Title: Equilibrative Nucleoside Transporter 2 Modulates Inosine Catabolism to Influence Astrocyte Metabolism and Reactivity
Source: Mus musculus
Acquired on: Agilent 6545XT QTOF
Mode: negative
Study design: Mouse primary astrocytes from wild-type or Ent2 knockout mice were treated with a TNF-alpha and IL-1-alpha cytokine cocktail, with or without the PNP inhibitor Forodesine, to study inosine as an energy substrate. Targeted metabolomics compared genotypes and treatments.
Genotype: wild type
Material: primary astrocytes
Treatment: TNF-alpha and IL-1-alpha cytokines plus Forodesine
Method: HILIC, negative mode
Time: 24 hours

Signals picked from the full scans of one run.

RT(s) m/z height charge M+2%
9 98.9 2.4e4 - -
9 100.9 6.0e3 - -
9 83.0 1.2e3 - -
9 85.0 3.8e2 - -
28 136.9 3.7e2 - -
30 80.9 3.9e2 - -
39 283.3 4.1e2 - -
48 695.3 6.1e2 - -
49 165.0 6.8e2 - -
49 417.3 4.7e3 - -
49 222.9 2.3e3 - -
49 293.2 9.6e2 - -
49 239.1 4.6e2 - -
50 389.3 9.2e4 1 1
50 59.0 4.7e4 1 -
50 374.2 1.8e3 - -
50 434.3 1.1e3 - -
50 265.1 2.0e3 - -
51 473.2 4.4e2 - -
53 217.9 2.7e3 - -
53 198.9 1.9e3 - -
53 215.9 3.8e3 - -
53 451.9 1.1e3 - -
53 449.9 9.0e2 - -
53 453.9 5.3e2 - -
53 102.0 4.4e2 - -
55 255.2 5.2e3 - -
55 322.8 1.3e3 - -
55 324.8 5.0e2 - -
55 338.8 4.8e2 - -
57 201.0 8.5e2 - -
57 217.0 5.1e2 - -
58 157.0 5.0e2 - -
58 173.0 4.6e2 - -
63 201.0 6.5e2 - -
63 336.8 4.8e2 - -
63 102.0 3.6e2 - -
64 69.0 4.5e2 - -
67 320.8 1.1e3 - -
72 215.9 1.4e3 - -
72 217.9 8.1e2 - -
72 198.9 7.1e2 - -
73 220.9 1.3e4 - -
73 222.9 6.8e3 - -
73 69.0 2.2e3 - -
73 238.9 1.9e3 - -
73 224.9 1.1e3 - -
74 85.0 3.3e4 - -
74 236.9 2.5e3 - -
74 201.0 1.0e3 - -
74 98.9 2.3e6 1 30
74 83.0 1.4e5 - -
74 67.0 5.9e3 - -
74 103.0 2.3e3 - -
74 217.0 4.4e2 - -
75 240.9 4.6e2 - -
75 114.0 6.2e3 - -
75 183.9 8.2e2 - -
75 57.0 4.7e2 - -
75 69.0 4.5e2 - -
76 77.0 2.6e3 - -
76 249.0 1.9e3 - -
76 146.0 5.0e2 - -
76 175.0 3.9e2 - -
76 62.0 5.4e3 - -
76 255.2 1.8e3 - -
76 59.0 1.6e3 - -
76 141.0 1.4e3 - -
76 204.9 4.2e2 - -
77 229.0 5.6e3 - -
77 344.0 3.3e3 - -
77 199.2 1.5e3 - -
77 283.3 6.1e2 - -
78 75.0 7.1e3 - -
78 500.3 3.6e3 - -
78 316.9 1.3e3 - -
78 134.0 1.0e3 - -
78 318.9 9.3e2 - -
79 227.1 4.7e2 - -
86 80.9 1.3e3 - -
87 229.0 1.4e3 - -
87 78.9 1.2e3 - -
89 344.0 1.2e3 - -
90 239.0 1.4e4 1 7
90 124.0 2.4e3 - -
90 208.0 4.1e2 - -
91 80.0 7.4e2 - -
91 148.0 3.7e2 - -
92 119.0 5.8e2 - -
92 130.0 1.0e3 - -
95 77.0 5.4e2 - -
102 141.0 1.2e3 - -
102 134.0 2.5e3 - -
104 121.0 1.5e3 - -
106 112.1 4.1e2 - -
107 165.0 4.5e2 - -
109 135.0 8.5e2 - -
110 198.0 2.9e3 - -
112 198.0 7.0e3 1 27
112 92.9 2.3e3 - -
112 134.0 2.0e3 - -
112 94.9 1.2e3 - -
112 135.0 1.0e3 - -
112 189.0 8.0e2 - -
112 146.0 7.0e2 - -
112 166.0 5.5e2 - -
112 237.0 4.0e2 - -
112 258.9 3.5e3 - -
112 257.9 8.0e2 - -
112 181.0 5.1e2 - -
113 199.0 1.6e3 - -
113 234.0 4.9e2 - -
114 97.0 1.6e3 - -
118 99.0 4.4e2 - -
124 199.0 8.7e2 - -
126 258.9 3.8e3 1 10
126 257.9 7.6e2 - -
126 203.0 4.6e2 - -
126 146.0 9.6e2 - -
126 130.9 6.6e2 - -
126 232.9 5.6e2 - -
126 128.9 5.5e2 - -
127 83.0 1.2e4 - -
127 85.0 3.6e3 - -
127 92.9 1.9e3 - -
127 94.9 1.1e3 - -
127 134.9 4.1e2 - -
127 98.9 1.8e5 - -
127 100.9 4.2e4 - -
127 157.0 1.1e3 - -
128 160.8 4.4e2 - -
128 219.0 4.0e2 - -
128 118.0 4.6e2 - -
129 67.0 5.7e2 - -
129 175.1 4.6e2 - -
130 162.8 4.7e2 - -
130 100.0 4.1e2 - -
134 257.9 3.9e2 - -
134 89.0 8.5e2 - -
134 267.1 8.0e2 - -
139 355.1 6.3e2 - -
141 260.1 4.0e3 1 -
141 159.1 1.5e3 - -
141 216.1 2.0e3 - -
143 218.1 1.5e3 - -
145 130.1 1.5e3 - -
145 65.0 4.9e2 - -
145 141.0 7.4e2 - -
146 59.0 4.7e2 - -
146 72.0 8.5e2 - -
146 154.9 5.7e2 - -
146 201.0 3.7e2 - -
148 197.0 1.3e3 - -
149 214.0 4.8e4 1 21
149 199.0 3.6e2 - -
149 140.0 3.6e2 - -
149 117.0 9.4e2 - -
149 89.0 4.4e2 - -
150 236.0 4.2e2 - -
150 134.1 5.1e2 - -
151 151.0 2.9e3 - -
152 219.0 1.3e3 - -
152 148.0 1.2e3 - -
152 328.0 5.6e2 - -
152 334.1 1.0e3 - -
152 212.0 9.2e2 - -
154 128.0 6.9e3 - -
154 237.1 2.3e3 - -
154 146.0 4.0e2 - -
156 173.0 6.1e2 - -
158 121.0 4.0e3 1 -
158 77.0 2.0e3 - -
160 77.0 1.6e3 - -
161 165.0 1.2e3 - -
162 271.0 1.8e3 - -
163 190.0 5.2e2 - -
164 249.0 1.1e3 - -
165 146.0 1.1e3 - -
172 124.0 3.6e4 - -
173 352.1 1.8e3 - -
173 141.0 6.3e2 - -
176 116.1 6.6e2 - -
176 180.1 4.7e2 - -
176 157.0 3.8e2 - -
178 85.0 4.0e2 - -
179 67.0 3.8e2 - -
180 271.0 1.7e3 - -
180 237.1 6.8e2 - -
181 128.0 3.2e3 - -
182 249.0 2.5e3 - -
183 124.0 9.2e4 1 3
183 80.0 3.3e4 1 4
187 201.0 1.3e3 1 -
188 173.0 4.6e2 - -
188 217.0 1.6e3 - -
190 181.1 7.7e2 - -
191 173.0 1.1e3 - -
191 175.0 3.8e2 - -
191 187.1 3.6e2 - -
192 249.0 1.4e3 - -
193 154.9 8.3e2 - -
195 135.0 5.2e2 - -
195 95.0 6.5e2 - -
197 119.0 3.7e3 - -
197 114.1 1.1e3 - -
197 159.0 5.0e2 - -
198 141.0 2.5e3 - -
198 392.9 2.0e3 - -
198 294.9 1.1e3 - -
198 394.9 5.3e2 - -
198 644.8 3.8e2 - -
198 490.9 1.5e3 - -
198 492.9 4.8e2 - -
199 408.9 3.7e3 - -
199 508.9 1.1e3 - -
199 742.8 4.8e2 - -
199 506.9 3.2e3 - -
199 588.8 3.0e3 1 -
199 310.9 2.2e3 - -
199 688.8 2.0e3 - -
199 115.0 1.0e3 - -
199 606.9 7.6e2 - -
199 840.7 4.3e2 - -
200 686.8 4.7e3 1 -
200 604.9 1.9e3 - -
200 590.8 1.0e3 - -
200 690.8 4.2e2 - -
200 786.8 1.8e3 1 26
200 410.9 8.2e2 - -
201 784.8 3.8e3 1 -
201 982.7 2.0e3 - -
201 312.9 4.6e2 - -
201 980.7 2.9e3 1 -
201 1078.7 1.1e3 1 -
201 886.8 4.2e2 - -
201 1082.7 3.7e2 - -
202 984.7 5.7e2 - -
202 1276.7 4.0e2 - -
202 882.8 2.3e3 1 -
202 1080.7 1.1e3 - -
202 1178.7 6.6e2 - -
203 884.8 1.6e3 - -
203 983.7 4.6e2 - -
203 650.9 1.6e3 - -
203 1176.7 5.5e2 1 -
205 648.9 1.5e4 - -
205 745.9 2.6e3 - -
206 943.8 6.3e2 - -
207 59.0 1.7e5 - -
207 646.9 4.6e4 1 -
207 744.8 3.1e4 - -
207 746.8 1.2e4 1 12
208 61.0 5.5e2 - -
208 255.0 2.3e4 - -
209 354.9 1.3e4 - -
209 842.8 1.6e4 - -
209 353.9 4.2e3 - -
209 160.0 6.1e2 - -
211 158.0 8.7e3 - -
212 1041.8 5.2e2 - -
212 1236.7 9.1e2 - -
213 843.8 1.7e3 - -
213 1038.8 2.6e3 - -
213 1040.8 2.0e3 - -
213 944.8 8.7e2 - -
213 1088.8 3.7e2 - -
214 941.8 1.0e3 - -
214 355.9 8.7e2 - -
214 844.8 7.4e3 1 -
214 549.9 2.7e3 - -
215 452.9 1.8e4 - -
215 1137.8 5.3e2 - -
215 1186.7 4.1e2 1 -
216 846.8 1.3e3 - -
216 454.9 1.2e3 - -
216 548.9 4.4e4 - -
216 940.8 6.5e3 - -
216 256.0 1.2e3 - -
216 1039.8 9.8e2 - -
217 550.9 1.0e4 - -
217 1234.7 6.5e2 1 -
217 1334.7 5.8e2 - -
217 1237.7 4.5e2 - -
217 157.0 3.7e5 - -
217 942.8 3.8e3 - -
217 552.9 1.0e3 - -
217 1138.8 1.0e3 - -
217 88.0 7.3e2 - -
217 1042.8 4.9e2 - -
217 1333.7 4.2e2 - -
218 352.9 1.0e5 - -
218 450.9 9.5e4 1 -
218 159.0 1.6e4 - -
218 257.0 2.5e3 - -
218 453.9 1.2e3 - -
218 1136.8 9.3e2 - -
218 1284.7 3.6e2 1 -
219 356.9 6.6e2 - -
222 60.0 2.2e3 - -
223 924.8 1.8e3 1 -
224 964.8 4.2e2 - -
224 1120.8 3.8e2 - -
224 826.9 4.5e3 1 -
224 1024.8 8.5e2 - -
224 1022.8 8.5e2 - -
224 866.8 4.2e2 - -
225 434.9 3.3e4 1 12
225 532.9 1.4e4 1 19
225 630.9 1.1e4 1 -
225 728.9 6.9e3 - -
225 730.9 2.7e3 - -
225 670.8 4.9e2 - -
225 768.8 4.0e2 - -
225 337.0 3.2e4 1 8
225 239.0 1.8e4 1 5
225 614.9 9.8e3 - -
225 712.9 6.5e3 - -
225 810.9 4.0e3 - -
225 616.9 1.9e3 - -
225 908.9 1.7e3 - -
225 1006.8 8.8e2 - -
226 321.0 4.3e4 1 4
226 419.0 3.6e4 1 8
226 516.9 1.3e4 1 14
226 599.0 1.2e4 - -
226 696.9 7.9e3 - -
226 403.0 6.5e4 1 3
226 583.0 1.9e4 1 8
226 501.0 1.7e4 - -
226 681.0 1.1e4 - -
226 763.0 8.8e3 - -
226 845.0 4.2e3 - -
226 503.0 1.6e3 - -
226 966.8 3.8e2 - -
227 141.0 8.0e5 1 -
227 485.0 3.8e4 1 4
227 665.0 1.9e4 1 8
227 747.0 1.4e4 1 -
227 829.0 6.5e3 1 13
227 926.9 1.8e3 1 -
227 1008.9 1.1e3 - -
227 223.0 8.3e4 1 1
227 649.0 3.9e4 1 -
227 567.0 3.4e4 1 4
227 911.0 2.5e3 1 14
227 993.0 1.8e3 1 -
227 1157.0 4.8e2 - -
228 305.0 1.9e5 1 1
228 731.0 3.0e4 1 4
228 813.0 1.3e4 1 7
228 895.0 4.6e3 1 -
228 1075.0 7.3e2 - -
228 1141.0 5.4e2 - -
228 1018.0 4.1e2 - -
228 1026.0 3.8e2 - -
228 387.0 2.5e5 1 1
228 469.0 1.2e5 1 1
228 551.0 7.2e4 1 -
228 633.0 6.2e4 1 2
228 715.0 4.0e4 1 2
228 797.0 1.2e4 1 -
228 879.0 3.8e3 1 -
228 977.0 2.8e3 1 -
228 961.0 1.8e3 - -
228 1059.0 1.0e3 - -
228 1043.0 7.7e2 - -
228 1067.0 4.5e2 - -
228 1223.0 4.4e2 - -
229 345.0 2.2e3 - -
229 739.0 1.0e3 - -
229 919.0 8.1e2 - -
229 985.0 5.4e2 - -
229 903.0 5.1e2 - -
229 575.0 1.6e3 - -
229 657.0 1.5e3 - -
229 837.0 1.2e3 - -
229 821.0 8.1e2 - -
229 1001.0 7.3e2 - -
229 97.0 5.3e2 - -
230 411.0 2.8e3 - -
230 329.0 2.4e3 - -
230 591.0 1.7e3 - -
230 673.0 1.5e3 - -
230 493.0 1.4e3 - -
230 263.0 1.3e3 - -
230 755.0 1.2e3 - -
230 509.0 1.2e3 - -
230 427.0 1.1e3 - -
230 852.9 7.8e2 - -
230 934.9 6.6e2 - -
230 509.0 6.3e2 - -
230 1017.0 4.8e2 - -
230 770.9 1.0e3 - -
230 688.9 8.1e2 - -
230 525.0 5.2e2 - -
230 127.0 3.9e2 - -
231 606.9 1.3e3 - -
231 427.0 1.3e3 - -
231 181.0 9.9e2 - -
231 704.9 6.0e2 - -
